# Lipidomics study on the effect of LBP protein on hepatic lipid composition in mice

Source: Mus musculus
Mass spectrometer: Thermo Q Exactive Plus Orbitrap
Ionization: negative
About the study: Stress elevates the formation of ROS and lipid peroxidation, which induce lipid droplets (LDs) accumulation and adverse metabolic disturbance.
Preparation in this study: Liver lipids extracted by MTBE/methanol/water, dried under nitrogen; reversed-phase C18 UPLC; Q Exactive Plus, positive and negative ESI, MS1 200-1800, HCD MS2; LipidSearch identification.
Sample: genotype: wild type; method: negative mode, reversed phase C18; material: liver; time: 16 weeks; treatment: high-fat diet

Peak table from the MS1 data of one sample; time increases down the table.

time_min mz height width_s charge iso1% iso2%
9.74 442.8910 6.0e4 6 - - -
9.74 962.5303 5.4e4 14 - - -
9.74 524.8452 4.8e4 8 - - -
9.74 254.9373 4.7e4 7 - - -
9.76 394.8879 4.4e5 12 - - -
9.76 748.5245 4.1e5 7 1 55 -
9.76 378.9157 3.6e5 11 - - -
9.76 310.9288 2.9e5 12 - - -
9.76 452.9196 2.5e5 10 - - -
9.76 326.9010 2.3e5 11 - - -
9.76 520.9065 1.5e5 8 - - -
9.76 320.8841 1.4e5 29 - - -
9.76 894.5426 1.4e5 18 1 60 -
9.76 799.5448 1.4e5 7 - - -
9.76 226.9640 1.3e5 17 - - -
9.76 881.5667 1.2e5 6 - - -
9.76 1223.7559 1.2e5 7 - - -
9.76 953.5360 1.1e5 26 1 49 -
9.76 258.9139 1.1e5 32 - - -
9.76 299.9168 1.1e5 14 - - -
9.76 276.7971 9.0e4 7 - - -
9.76 582.8772 8.9e4 10 - - -
9.76 435.8910 8.6e4 8 - - -
9.76 918.5433 8.5e4 4 - - -
9.76 440.8855 8.1e4 14 - - -
9.76 581.4522 7.3e4 6 - - -
9.76 248.8980 6.7e4 11 - - -
9.76 238.9299 6.1e4 8 - - -
9.76 229.8723 6.0e4 17 - - -
9.76 508.8725 5.4e4 7 - - -
9.79 824.5408 2.0e5 8 1 49 -
9.79 304.9121 1.2e5 18 - - -
9.79 280.9362 1.1e5 33 - - -
9.79 384.8594 8.5e4 7 - - -
9.79 372.8988 7.9e4 11 - - -
9.79 456.8582 7.8e4 8 - - -
9.79 402.8821 7.7e4 10 - - -
9.79 820.5055 7.5e4 6 - - -
9.79 371.8985 6.2e4 7 - - -
9.79 243.0855 5.5e4 7 - - -
